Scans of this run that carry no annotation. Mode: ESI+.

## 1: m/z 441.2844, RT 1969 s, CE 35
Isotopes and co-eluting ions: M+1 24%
387.3144 : 2, 405.1975 : 100, 423.1428 : 94

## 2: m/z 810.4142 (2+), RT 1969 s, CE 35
679.9007 : 32, 680.5350 : 28, 722.6125 : 14, 736.5776 : 100, 737.5598 : 15, 788.0580 : 15, 801.7681 : 13, 1065.4053 : 9, 1164.4830 : 19, 1165.5299 : 14

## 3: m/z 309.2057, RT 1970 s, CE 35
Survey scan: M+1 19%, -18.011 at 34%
209.1622 : 2, 244.0356 : 5, 246.0978 : 2, 265.9605 : 3, 273.2157 : 12, 279.9938 : 4, 282.1227 : 3, 291.1823 : 100, 292.2093 : 5

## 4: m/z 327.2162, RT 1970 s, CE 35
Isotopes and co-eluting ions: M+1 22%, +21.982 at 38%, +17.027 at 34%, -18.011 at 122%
291.2675 : 15, 309.1140 : 100

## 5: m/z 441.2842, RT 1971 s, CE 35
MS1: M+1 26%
387.3026 : 2, 405.2183 : 100, 423.1284 : 100

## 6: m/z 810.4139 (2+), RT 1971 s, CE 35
666.0732 : 11, 680.0463 : 44, 681.0087 : 10, 722.6663 : 13, 736.6025 : 100, 737.6428 : 15, 788.1089 : 15, 801.7717 : 13, 1164.4377 : 17, 1165.4438 : 11

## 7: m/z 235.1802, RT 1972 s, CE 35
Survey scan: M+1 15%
86.0353 : 100, 87.1089 : 6, 166.0911 : 6, 217.2442 : 3

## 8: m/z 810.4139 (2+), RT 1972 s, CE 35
679.8608 : 27, 680.5086 : 38, 722.7510 : 14, 736.6526 : 100, 737.5363 : 19, 788.1300 : 13, 801.8126 : 38, 802.5384 : 29, 1164.4980 : 19, 1165.5353 : 15

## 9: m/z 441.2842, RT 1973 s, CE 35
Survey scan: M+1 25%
387.3177 : 2, 405.2325 : 100, 423.1072 : 98

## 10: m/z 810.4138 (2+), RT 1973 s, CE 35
666.1487 : 20, 679.8131 : 48, 680.5034 : 48, 722.6548 : 26, 736.3942 : 100, 737.0453 : 87, 787.9670 : 17, 802.0618 : 21, 1164.4663 : 28, 1165.5115 : 19

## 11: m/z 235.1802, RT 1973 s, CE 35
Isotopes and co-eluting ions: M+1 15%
86.0630 : 100, 87.0614 : 6, 166.1213 : 6

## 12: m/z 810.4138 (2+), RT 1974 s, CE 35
666.5388 : 16, 680.1183 : 71, 722.6881 : 20, 736.3254 : 66, 737.0671 : 100, 788.5366 : 16, 801.8646 : 56, 802.4841 : 35, 1164.4716 : 27, 1165.4629 : 21

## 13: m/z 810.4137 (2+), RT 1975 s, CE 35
666.0527 : 15, 680.0903 : 55, 681.0780 : 9, 736.5886 : 100, 737.5279 : 20, 787.8140 : 9, 788.4284 : 9, 801.7341 : 11, 1164.4951 : 20, 1165.5425 : 12

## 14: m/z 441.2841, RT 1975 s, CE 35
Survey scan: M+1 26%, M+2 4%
387.2165 : 2, 405.2485 : 98, 423.1013 : 100

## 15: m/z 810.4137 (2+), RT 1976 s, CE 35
666.5470 : 16, 679.8404 : 34, 680.5717 : 56, 722.6378 : 18, 736.2890 : 57, 737.0865 : 100, 788.5524 : 18, 802.0639 : 80, 1164.4886 : 22, 1165.5254 : 21

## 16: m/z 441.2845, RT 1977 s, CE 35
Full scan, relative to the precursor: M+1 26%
387.2386 : 3, 405.2456 : 100, 423.0614 : 95

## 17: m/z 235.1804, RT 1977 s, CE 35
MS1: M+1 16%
86.0327 : 100, 87.0521 : 6, 166.0528 : 5

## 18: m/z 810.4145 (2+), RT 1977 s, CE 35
666.1360 : 15, 679.7883 : 20, 680.5245 : 44, 722.7862 : 15, 736.7325 : 100, 737.5487 : 21, 801.7780 : 20, 802.4666 : 44, 1164.5468 : 17, 1165.5154 : 18

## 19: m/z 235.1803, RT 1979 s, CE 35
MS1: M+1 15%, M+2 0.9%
86.0491 : 100, 166.1072 : 6

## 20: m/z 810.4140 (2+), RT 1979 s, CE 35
666.0458 : 20, 679.8633 : 44, 680.5303 : 41, 722.6562 : 19, 736.3467 : 86, 737.2292 : 100, 788.1132 : 25, 801.9706 : 41, 1164.4275 : 28, 1165.5188 : 16

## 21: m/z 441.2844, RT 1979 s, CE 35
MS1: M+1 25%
289.2263 : 2, 387.2451 : 4, 405.2486 : 100, 423.2973 : 82

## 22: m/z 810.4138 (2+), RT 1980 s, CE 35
679.8170 : 50, 680.5043 : 53, 722.5506 : 23, 736.2953 : 100, 737.1472 : 99, 788.1251 : 30, 801.7327 : 23, 1065.4194 : 17, 1164.4641 : 34, 1165.4868 : 22

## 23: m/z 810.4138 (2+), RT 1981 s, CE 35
666.0927 : 21, 680.0828 : 88, 681.0927 : 14, 722.5549 : 20, 736.3790 : 93, 737.0789 : 100, 788.6262 : 15, 802.0430 : 40, 1164.5673 : 29, 1165.5212 : 17

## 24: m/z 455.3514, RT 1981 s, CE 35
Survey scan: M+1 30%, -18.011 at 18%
175.1805 : 3, 261.2628 : 3, 283.2956 : 5, 297.3067 : 3, 301.2802 : 8, 323.2934 : 3, 401.3433 : 4, 419.3257 : 30, 425.2807 : 4, 437.2801 : 100

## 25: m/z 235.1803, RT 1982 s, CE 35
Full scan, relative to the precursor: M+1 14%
86.0448 : 100, 87.0818 : 5, 166.0883 : 6

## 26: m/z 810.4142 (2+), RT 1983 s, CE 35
666.0734 : 13, 679.7983 : 28, 680.5287 : 30, 723.0838 : 9, 736.5809 : 100, 737.5090 : 19, 788.5981 : 9, 801.7982 : 26, 1164.4498 : 19, 1165.4695 : 10

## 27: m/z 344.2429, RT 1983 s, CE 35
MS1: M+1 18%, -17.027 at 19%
115.0973 : 11, 195.1403 : 18, 223.1902 : 16, 251.1157 : 35, 255.2075 : 7, 263.1657 : 7, 273.2261 : 49, 291.1845 : 100, 309.1342 : 70, 326.1602 : 12

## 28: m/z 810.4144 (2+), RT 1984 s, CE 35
666.0875 : 11, 679.8569 : 30, 680.5334 : 24, 736.5529 : 100, 737.5092 : 20, 788.0707 : 15, 801.7628 : 13, 1065.4351 : 10, 1164.4924 : 20, 1165.5057 : 11

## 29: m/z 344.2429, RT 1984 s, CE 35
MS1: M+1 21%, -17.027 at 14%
115.0605 : 11, 195.2318 : 20, 217.2574 : 7, 223.1120 : 13, 251.1808 : 35, 255.2149 : 6, 273.1899 : 42, 291.1971 : 100, 309.1228 : 79, 325.1935 : 11

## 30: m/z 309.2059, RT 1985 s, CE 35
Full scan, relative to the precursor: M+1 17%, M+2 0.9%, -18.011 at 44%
217.2001 : 12, 244.0305 : 14, 245.1526 : 6, 251.1833 : 32, 265.8981 : 10, 273.1834 : 37, 280.0114 : 11, 282.0833 : 10, 291.1815 : 100, 292.3116 : 6

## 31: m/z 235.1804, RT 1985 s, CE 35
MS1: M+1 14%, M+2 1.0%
86.0698 : 100, 87.0820 : 57, 150.9930 : 9, 166.0304 : 57

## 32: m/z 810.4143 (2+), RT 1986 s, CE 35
666.0905 : 13, 679.8105 : 25, 680.4174 : 23, 722.6345 : 15, 736.5472 : 100, 737.6197 : 20, 788.0468 : 14, 802.0187 : 13, 1164.3973 : 18, 1165.5161 : 13

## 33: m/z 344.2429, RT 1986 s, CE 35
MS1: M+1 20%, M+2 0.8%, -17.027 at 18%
115.0684 : 11, 195.1674 : 19, 217.1446 : 6, 223.1414 : 13, 251.1599 : 36, 255.2825 : 5, 273.2704 : 43, 291.2009 : 100, 309.1271 : 79, 325.2255 : 12

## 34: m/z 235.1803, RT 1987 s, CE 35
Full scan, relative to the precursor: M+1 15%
86.0559 : 100, 87.1057 : 6, 166.1617 : 5

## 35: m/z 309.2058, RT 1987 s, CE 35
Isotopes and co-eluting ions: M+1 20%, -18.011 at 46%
189.0781 : 6, 199.1629 : 6, 217.1902 : 10, 245.0949 : 4, 251.1276 : 22, 255.2443 : 6, 263.2970 : 5, 273.2295 : 36, 281.0147 : 3, 291.2155 : 100

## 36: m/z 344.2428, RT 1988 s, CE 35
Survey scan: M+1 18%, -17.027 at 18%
114.9907 : 10, 195.1138 : 21, 217.1680 : 5, 223.1831 : 14, 251.2292 : 35, 255.2039 : 5, 273.1645 : 35, 291.1938 : 100, 309.1107 : 76, 325.2493 : 13

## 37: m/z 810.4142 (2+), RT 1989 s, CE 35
666.2434 : 15, 680.3422 : 72, 722.8165 : 13, 736.7681 : 100, 737.5294 : 27, 788.2351 : 12, 801.7935 : 18, 802.4697 : 43, 1164.4368 : 13, 1165.5369 : 21

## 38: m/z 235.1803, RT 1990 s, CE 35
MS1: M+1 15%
86.0128 : 100, 87.1003 : 6, 166.0925 : 5

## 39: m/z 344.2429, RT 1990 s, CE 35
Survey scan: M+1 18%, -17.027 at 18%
115.1085 : 12, 195.1076 : 22, 223.0833 : 14, 251.2340 : 36, 273.2752 : 36, 291.1548 : 100, 309.1345 : 81, 325.1690 : 22, 326.2325 : 8, 327.1115 : 5

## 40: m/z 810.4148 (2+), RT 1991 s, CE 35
666.2409 : 9, 680.1579 : 45, 680.8909 : 16, 723.1588 : 11, 736.9152 : 100, 788.6024 : 16, 802.4186 : 47, 1066.4200 : 8, 1165.4252 : 18, 1222.4658 : 9

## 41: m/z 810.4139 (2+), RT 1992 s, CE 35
666.0818 : 12, 680.0442 : 46, 681.1277 : 14, 736.6442 : 100, 737.5720 : 16, 787.8934 : 9, 788.6039 : 11, 802.0615 : 28, 1164.4951 : 17, 1165.5312 : 12

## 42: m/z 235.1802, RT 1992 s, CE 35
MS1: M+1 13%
86.0378 : 100, 87.0793 : 6, 166.1763 : 5

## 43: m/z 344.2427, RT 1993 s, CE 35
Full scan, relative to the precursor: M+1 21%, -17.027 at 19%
195.0604 : 19, 223.0922 : 10, 251.1266 : 34, 273.2040 : 40, 276.0024 : 12, 291.2346 : 100, 309.1357 : 83, 313.0956 : 12, 326.1307 : 32, 327.1290 : 10

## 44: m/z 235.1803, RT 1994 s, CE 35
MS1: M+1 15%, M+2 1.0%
86.0434 : 100, 87.0364 : 5, 166.1436 : 5

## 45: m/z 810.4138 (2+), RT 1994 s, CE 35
666.1539 : 21, 680.0730 : 84, 681.1428 : 15, 722.6957 : 26, 736.3799 : 100, 737.1270 : 98, 787.8289 : 15, 802.0963 : 47, 1164.4705 : 30, 1165.4343 : 25

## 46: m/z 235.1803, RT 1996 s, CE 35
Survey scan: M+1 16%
86.0793 : 100, 87.0616 : 5, 166.1735 : 5

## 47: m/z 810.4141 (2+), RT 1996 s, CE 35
666.1263 : 11, 680.0792 : 47, 681.0674 : 12, 722.5933 : 10, 736.6257 : 100, 737.6124 : 21, 787.9503 : 10, 802.0868 : 25, 1164.4810 : 19, 1165.5100 : 13

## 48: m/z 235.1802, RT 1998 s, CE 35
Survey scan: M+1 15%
86.0563 : 100, 87.0524 : 6, 166.1089 : 5

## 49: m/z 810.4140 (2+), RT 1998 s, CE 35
666.5658 : 8, 679.7928 : 26, 680.5031 : 28, 736.5562 : 100, 737.5245 : 19, 788.1547 : 15, 801.7790 : 26, 1065.4231 : 10, 1164.4507 : 19, 1165.5374 : 12

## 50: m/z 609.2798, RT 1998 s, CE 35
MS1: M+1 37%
195.0514 : 18, 366.2913 : 13, 368.1854 : 9, 369.2202 : 9, 397.2720 : 55, 398.2379 : 100, 437.1597 : 13, 448.2196 : 68, 449.2627 : 96, 578.3047 : 35

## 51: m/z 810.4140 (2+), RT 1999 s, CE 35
666.0759 : 23, 680.1346 : 81, 723.1557 : 16, 736.3623 : 97, 737.0529 : 100, 788.1486 : 17, 801.7493 : 18, 1065.5239 : 16, 1164.4736 : 33, 1165.4691 : 17

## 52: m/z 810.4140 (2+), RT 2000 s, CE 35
666.0698 : 12, 679.7527 : 22, 680.5119 : 30, 722.3760 : 9, 736.5770 : 100, 737.5329 : 23, 788.1425 : 16, 801.7916 : 29, 1164.4622 : 19, 1165.5422 : 13

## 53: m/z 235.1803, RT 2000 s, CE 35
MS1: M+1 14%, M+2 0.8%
86.0228 : 100, 87.0830 : 6, 166.1313 : 4

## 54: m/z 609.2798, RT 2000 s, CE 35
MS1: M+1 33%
195.0712 : 19, 366.2327 : 15, 368.3453 : 9, 397.2524 : 62, 398.2720 : 100, 436.2477 : 10, 437.3188 : 11, 448.2510 : 73, 449.2377 : 92, 578.2453 : 34

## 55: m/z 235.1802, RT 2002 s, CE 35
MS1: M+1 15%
86.0172 : 100, 87.0718 : 5, 166.1276 : 5

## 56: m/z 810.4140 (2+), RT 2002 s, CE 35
666.0875 : 20, 680.0809 : 80, 681.1926 : 15, 722.6005 : 20, 736.3370 : 85, 737.1303 : 100, 788.0958 : 23, 801.8455 : 45, 1164.4141 : 26, 1165.5017 : 20

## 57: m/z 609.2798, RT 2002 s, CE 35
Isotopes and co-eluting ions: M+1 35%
195.0847 : 14, 236.1364 : 8, 366.1974 : 12, 369.2913 : 10, 397.2382 : 59, 398.2714 : 100, 437.2388 : 12, 448.1859 : 62, 449.2386 : 93, 578.4081 : 31

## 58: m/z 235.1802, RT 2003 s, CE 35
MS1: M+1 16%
86.0266 : 100, 87.0462 : 6, 166.0917 : 5

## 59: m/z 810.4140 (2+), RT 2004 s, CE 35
679.8027 : 43, 680.5217 : 49, 722.6497 : 21, 736.3493 : 100, 737.0541 : 96, 788.0991 : 22, 801.7851 : 41, 1065.3914 : 13, 1164.3938 : 35, 1165.4929 : 20

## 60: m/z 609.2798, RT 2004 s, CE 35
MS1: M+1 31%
195.0575 : 15, 366.2070 : 13, 369.2358 : 8, 397.2567 : 64, 398.2461 : 95, 436.2254 : 10, 437.2092 : 11, 448.2292 : 70, 449.3058 : 100, 578.2636 : 38

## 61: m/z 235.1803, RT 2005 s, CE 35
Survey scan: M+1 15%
86.0394 : 100, 87.0253 : 6, 166.0520 : 7

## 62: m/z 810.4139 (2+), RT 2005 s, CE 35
666.0704 : 21, 679.8286 : 47, 680.5001 : 49, 736.3913 : 100, 737.0329 : 87, 788.5409 : 18, 793.4969 : 14, 802.0644 : 43, 1164.4463 : 30, 1165.4634 : 20

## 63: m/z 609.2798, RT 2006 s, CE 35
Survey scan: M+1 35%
195.1236 : 16, 366.2427 : 17, 369.2743 : 12, 397.2484 : 62, 398.2280 : 100, 436.2509 : 12, 437.1852 : 11, 448.2421 : 70, 449.2459 : 92, 578.2249 : 32

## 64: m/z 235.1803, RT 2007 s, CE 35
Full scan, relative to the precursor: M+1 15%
86.0299 : 100, 87.0635 : 6, 166.1565 : 5

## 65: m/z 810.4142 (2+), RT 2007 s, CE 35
666.0657 : 25, 679.8179 : 52, 680.4907 : 58, 722.6334 : 26, 736.3151 : 100, 736.9191 : 94, 737.5596 : 35, 801.8506 : 49, 1164.3634 : 33, 1165.5034 : 21

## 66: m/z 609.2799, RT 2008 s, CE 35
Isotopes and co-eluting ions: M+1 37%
195.0744 : 19, 365.3314 : 12, 366.3770 : 13, 397.2457 : 70, 398.2691 : 100, 436.2831 : 13, 437.2390 : 13, 448.2499 : 77, 449.2004 : 95, 578.2828 : 40

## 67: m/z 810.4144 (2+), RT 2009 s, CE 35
680.0887 : 86, 681.1436 : 14, 723.1852 : 14, 736.3521 : 100, 737.0588 : 93, 788.0677 : 26, 801.8095 : 18, 1065.4730 : 14, 1164.4097 : 31, 1165.5048 : 21

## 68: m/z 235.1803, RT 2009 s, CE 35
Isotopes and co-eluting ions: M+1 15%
86.0395 : 100, 166.1386 : 4

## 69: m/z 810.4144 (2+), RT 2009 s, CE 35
666.1121 : 11, 679.8686 : 28, 680.5633 : 29, 736.5505 : 100, 737.5108 : 24, 788.1160 : 15, 801.8359 : 29, 1065.5020 : 10, 1164.4304 : 18, 1165.4182 : 12

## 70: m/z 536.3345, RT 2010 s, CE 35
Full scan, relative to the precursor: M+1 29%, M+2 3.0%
500.3687 : 3, 518.1962 : 100

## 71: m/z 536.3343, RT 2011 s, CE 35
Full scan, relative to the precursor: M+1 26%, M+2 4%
500.4276 : 2, 518.2012 : 100

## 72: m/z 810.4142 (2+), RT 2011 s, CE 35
666.1467 : 20, 679.8503 : 38, 680.4943 : 50, 722.7076 : 22, 736.3181 : 60, 737.0435 : 100, 801.8406 : 55, 802.5076 : 33, 1164.3972 : 25, 1165.4722 : 21

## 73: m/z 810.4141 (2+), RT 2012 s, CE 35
679.9050 : 51, 680.5355 : 35, 722.5706 : 21, 736.2907 : 85, 737.0258 : 100, 788.6208 : 15, 801.7501 : 21, 1065.4939 : 16, 1164.4434 : 33, 1165.4955 : 19

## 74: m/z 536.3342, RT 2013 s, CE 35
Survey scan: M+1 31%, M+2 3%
500.3435 : 2, 518.1957 : 100

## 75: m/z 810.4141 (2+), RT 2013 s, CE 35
666.0929 : 16, 679.8019 : 25, 680.4958 : 40, 736.6407 : 100, 737.4641 : 24, 788.1320 : 14, 801.8232 : 39, 802.5106 : 28, 1164.4962 : 19, 1165.5156 : 16

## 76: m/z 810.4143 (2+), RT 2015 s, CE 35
666.1808 : 12, 679.8218 : 24, 680.4733 : 24, 722.6383 : 10, 736.6374 : 100, 737.6069 : 16, 788.5341 : 11, 801.9454 : 26, 1164.4661 : 18, 1165.5135 : 13

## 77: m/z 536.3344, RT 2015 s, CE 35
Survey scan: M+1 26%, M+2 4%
183.9964 : 2, 500.3170 : 2, 518.2703 : 100

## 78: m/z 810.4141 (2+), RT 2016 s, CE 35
666.0953 : 13, 680.0475 : 53, 681.0139 : 10, 722.3774 : 10, 736.5921 : 100, 737.6194 : 22, 788.4786 : 13, 802.1508 : 11, 1164.5186 : 23, 1165.4818 : 11

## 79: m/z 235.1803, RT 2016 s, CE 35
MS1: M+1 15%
86.0489 : 100, 87.0659 : 7, 166.0970 : 6

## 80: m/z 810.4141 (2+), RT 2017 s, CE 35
666.4976 : 13, 680.0678 : 73, 680.9421 : 14, 722.6249 : 16, 736.3014 : 81, 737.0482 : 100, 787.8185 : 15, 802.0670 : 40, 1164.4946 : 28, 1165.5059 : 17

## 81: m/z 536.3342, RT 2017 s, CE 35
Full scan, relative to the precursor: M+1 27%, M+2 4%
500.2837 : 5, 518.2018 : 100

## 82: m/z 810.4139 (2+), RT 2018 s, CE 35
666.0726 : 13, 679.8081 : 28, 680.4238 : 26, 722.6452 : 12, 736.5591 : 100, 737.5038 : 21, 788.1180 : 17, 801.8036 : 18, 1164.5032 : 21, 1165.4689 : 11

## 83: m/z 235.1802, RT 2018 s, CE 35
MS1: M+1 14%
86.0287 : 100, 87.0399 : 7, 166.1358 : 5

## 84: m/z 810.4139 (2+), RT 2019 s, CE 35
679.8423 : 42, 680.4794 : 53, 722.6158 : 17, 736.3286 : 92, 737.1592 : 100, 788.1340 : 22, 801.7656 : 36, 1164.4707 : 32, 1165.4390 : 20, 1221.5754 : 14

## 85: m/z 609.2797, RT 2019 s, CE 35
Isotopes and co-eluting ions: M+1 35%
195.1236 : 22, 365.2353 : 10, 366.2953 : 15, 369.2061 : 11, 397.2616 : 73, 398.2659 : 97, 437.2481 : 13, 448.2463 : 79, 449.2616 : 100, 578.2936 : 39

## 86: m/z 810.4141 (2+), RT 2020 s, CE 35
666.0336 : 13, 679.7794 : 27, 680.5417 : 29, 722.6448 : 12, 736.6012 : 100, 737.5595 : 16, 788.0624 : 15, 801.7353 : 15, 1164.4712 : 18, 1165.5044 : 10

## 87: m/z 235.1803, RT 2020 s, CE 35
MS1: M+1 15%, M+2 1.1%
86.0363 : 100, 87.0680 : 6, 166.0552 : 4

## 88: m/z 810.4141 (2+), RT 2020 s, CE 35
666.0532 : 19, 679.8378 : 47, 680.6255 : 44, 723.0997 : 12, 736.3820 : 91, 737.1426 : 100, 788.0991 : 25, 801.8043 : 35, 1164.4509 : 28, 1165.4868 : 18

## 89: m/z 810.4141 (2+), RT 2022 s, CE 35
665.8206 : 8, 679.8271 : 27, 680.5401 : 33, 722.6961 : 14, 736.5806 : 100, 737.5444 : 15, 788.0355 : 16, 801.8727 : 13, 1164.4324 : 19, 1165.5404 : 13

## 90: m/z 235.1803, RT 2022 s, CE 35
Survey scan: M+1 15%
86.0461 : 100, 87.0718 : 6, 166.1085 : 6

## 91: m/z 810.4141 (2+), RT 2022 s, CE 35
666.1063 : 14, 680.0745 : 48, 681.0897 : 10, 722.7133 : 18, 736.5480 : 100, 737.5397 : 23, 788.0505 : 18, 802.0297 : 32, 1164.4509 : 20, 1165.5015 : 13

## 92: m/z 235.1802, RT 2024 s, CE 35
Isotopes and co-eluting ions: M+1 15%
86.0196 : 100, 87.0512 : 6, 166.1001 : 5

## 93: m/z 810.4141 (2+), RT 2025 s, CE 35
666.5403 : 14, 680.1660 : 73, 722.6782 : 19, 736.3155 : 47, 737.0564 : 100, 788.6855 : 16, 801.8694 : 41, 802.4854 : 33, 1164.4315 : 25, 1165.4958 : 19

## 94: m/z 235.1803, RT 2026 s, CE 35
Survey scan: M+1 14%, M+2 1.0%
86.0394 : 100, 87.0550 : 6, 166.0648 : 5

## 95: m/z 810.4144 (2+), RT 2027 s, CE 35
679.8788 : 28, 680.5085 : 50, 722.7516 : 18, 736.3683 : 52, 737.0378 : 100, 788.6177 : 15, 801.8435 : 44, 802.5236 : 33, 1164.4558 : 24, 1165.5320 : 22

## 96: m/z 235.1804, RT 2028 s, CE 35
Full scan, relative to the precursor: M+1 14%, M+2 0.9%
86.0417 : 100, 87.1205 : 5, 166.0527 : 5

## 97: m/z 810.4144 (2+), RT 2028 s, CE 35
679.8426 : 24, 680.4957 : 38, 723.1458 : 12, 736.7066 : 100, 737.6199 : 19, 788.1732 : 13, 801.8073 : 36, 802.5153 : 27, 1164.5494 : 16, 1165.4756 : 13

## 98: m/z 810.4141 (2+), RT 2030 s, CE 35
680.1500 : 58, 681.0290 : 14, 723.0989 : 13, 736.3212 : 34, 737.0081 : 100, 788.2626 : 15, 801.7883 : 32, 802.4957 : 39, 1164.4695 : 20, 1165.4993 : 18

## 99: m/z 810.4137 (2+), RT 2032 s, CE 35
666.1084 : 13, 680.0859 : 52, 681.1121 : 10, 722.6057 : 15, 736.5807 : 100, 737.5289 : 21, 787.9506 : 10, 802.0544 : 11, 1164.4788 : 18, 1165.4664 : 12

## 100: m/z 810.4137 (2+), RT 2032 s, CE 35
666.5178 : 17, 680.2352 : 56, 681.0657 : 14, 723.2988 : 13, 736.7680 : 100, 737.4447 : 33, 788.4304 : 19, 802.2607 : 52, 1164.6411 : 15, 1165.5518 : 20

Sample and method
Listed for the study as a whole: Jatropha curcas, blank sample
Mass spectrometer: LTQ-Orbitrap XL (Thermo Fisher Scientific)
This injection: organism: Jatropha curcas; dev stage: stage 1 (female flower-buds); tissue: fruit; isolate: KDRI2022_SE15_JC0001
Project: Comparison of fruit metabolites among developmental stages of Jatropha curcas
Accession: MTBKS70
